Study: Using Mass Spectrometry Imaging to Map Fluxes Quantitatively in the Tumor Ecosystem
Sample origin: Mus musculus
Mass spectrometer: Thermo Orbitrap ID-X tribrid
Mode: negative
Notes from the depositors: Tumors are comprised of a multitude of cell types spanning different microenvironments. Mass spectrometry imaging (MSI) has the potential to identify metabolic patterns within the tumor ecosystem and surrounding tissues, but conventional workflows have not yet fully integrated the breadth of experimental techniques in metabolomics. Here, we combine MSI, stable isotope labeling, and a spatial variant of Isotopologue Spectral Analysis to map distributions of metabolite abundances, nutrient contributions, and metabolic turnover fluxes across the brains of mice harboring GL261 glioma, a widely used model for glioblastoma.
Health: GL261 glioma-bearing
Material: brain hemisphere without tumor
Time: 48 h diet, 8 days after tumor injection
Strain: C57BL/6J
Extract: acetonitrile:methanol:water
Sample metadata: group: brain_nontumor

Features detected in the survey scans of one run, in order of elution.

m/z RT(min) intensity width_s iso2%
131.045 2.89 3.4e4 8 -
132.049 2.89 2.8e4 13 -
93.001 2.89 2.2e4 40 -
106.981 2.89 2.0e4 19 -
306.943 2.89 4.5e3 15 -
80.965 2.89 3.3e3 28 -
202.969 2.89 1.9e3 9 -
112.986 2.92 2.9e4 67 -
298.957 2.92 1.6e4 17 -
71.014 2.92 8.2e3 29 -
78.959 2.92 5.6e3 15 -
95.025 2.92 2.0e3 50 -
302.001 2.92 1.7e3 19 -
201.113 2.95 1.5e4 19 -
77.970 2.95 1.0e4 32 -
121.030 2.95 5.5e3 17 -
134.036 2.95 5.2e3 53 -
376.935 2.95 4.7e3 15 -
235.954 2.95 4.3e3 24 -
74.024 2.95 3.4e3 17 -
112.984 2.95 3.3e3 114 -
414.877 2.95 1.7e3 17 -
95.980 2.98 3.1e4 44 -
91.040 2.98 2.8e4 13 -
172.958 2.98 1.7e4 17 -
94.050 2.98 1.7e4 13 -
92.044 2.98 5.0e3 13 -
93.047 2.98 3.9e3 13 -
299.008 2.98 2.5e3 19 -
116.929 3.02 3.5e4 13 -
96.978 3.02 2.0e4 61 -
71.014 3.02 1.1e4 21 -
157.123 3.02 9.3e3 34 -
119.035 3.02 8.0e3 11 -
114.030 3.02 7.6e3 8 -
115.033 3.02 7.0e3 8 -
317.019 3.02 6.6e3 21 -
94.983 3.02 6.5e3 13 -
336.899 3.02 6.4e3 19 17
113.026 3.02 5.5e3 8 -
121.041 3.02 4.9e3 53 -
76.972 3.02 4.0e3 10 -
328.046 3.02 3.3e3 23 -
178.051 3.02 2.2e3 13 -
396.867 3.02 2.0e3 19 -
94.986 3.02 1.8e3 10 -
790.543 3.02 1.8e3 34 -
88.004 3.02 1.8e3 67 -
75.008 3.05 1.4e4 8 -
369.062 3.05 1.0e4 15 -
79.957 3.05 8.3e3 10 -
130.931 3.05 6.1e3 30 -
101.061 3.05 5.2e3 52 -
99.045 3.05 3.2e3 21 -
125.900 3.05 2.6e3 59 -
374.078 3.05 2.2e3 11 -
144.030 3.05 2.0e3 24 -
474.845 3.05 1.9e3 11 -
375.081 3.05 1.8e3 11 -
194.940 3.05 1.7e3 17 -
171.067 3.11 1.8e4 10 -
143.035 3.11 1.3e4 9 -
119.035 3.11 7.8e3 9 -
381.007 3.11 2.2e3 19 -
376.119 3.11 1.9e3 9 -
374.113 3.11 1.8e3 11 -
83.025 3.14 1.5e4 84 -
146.046 3.14 1.2e4 11 -
111.009 3.14 1.2e4 43 -
127.076 3.14 9.1e3 9 -
148.053 3.14 6.1e3 11 -
132.929 3.14 3.0e3 34 -
377.121 3.14 2.1e3 11 -
377.088 3.14 1.9e3 13 -
173.046 3.14 1.9e3 17 -
373.108 3.14 1.8e3 11 -
152.035 3.14 1.8e3 20 -
191.056 3.14 1.8e3 28 -
491.144 3.14 1.8e3 11 -
492.147 3.14 1.8e3 13 -
247.076 3.17 1.3e4 17 -
219.015 3.17 1.3e4 93 -
138.041 3.17 1.1e4 7 -
131.035 3.17 6.2e3 28 -
88.040 3.17 5.2e3 34 -
102.056 3.17 3.9e3 17 -
189.077 3.17 3.9e3 17 -
98.025 3.17 3.6e3 57 -
313.082 3.17 3.2e3 9 -
265.045 3.17 3.1e3 13 -
495.156 3.17 3.0e3 7 -
492.151 3.17 2.9e3 13 -
493.154 3.17 2.7e3 17 -
87.003 3.17 2.6e3 22 -
488.134 3.17 2.6e3 11 -
502.993 3.17 2.4e3 19 -
311.075 3.17 2.2e3 13 -
82.030 3.17 1.9e3 28 -
124.040 3.17 1.8e3 26 -
454.152 3.17 1.7e3 13 -
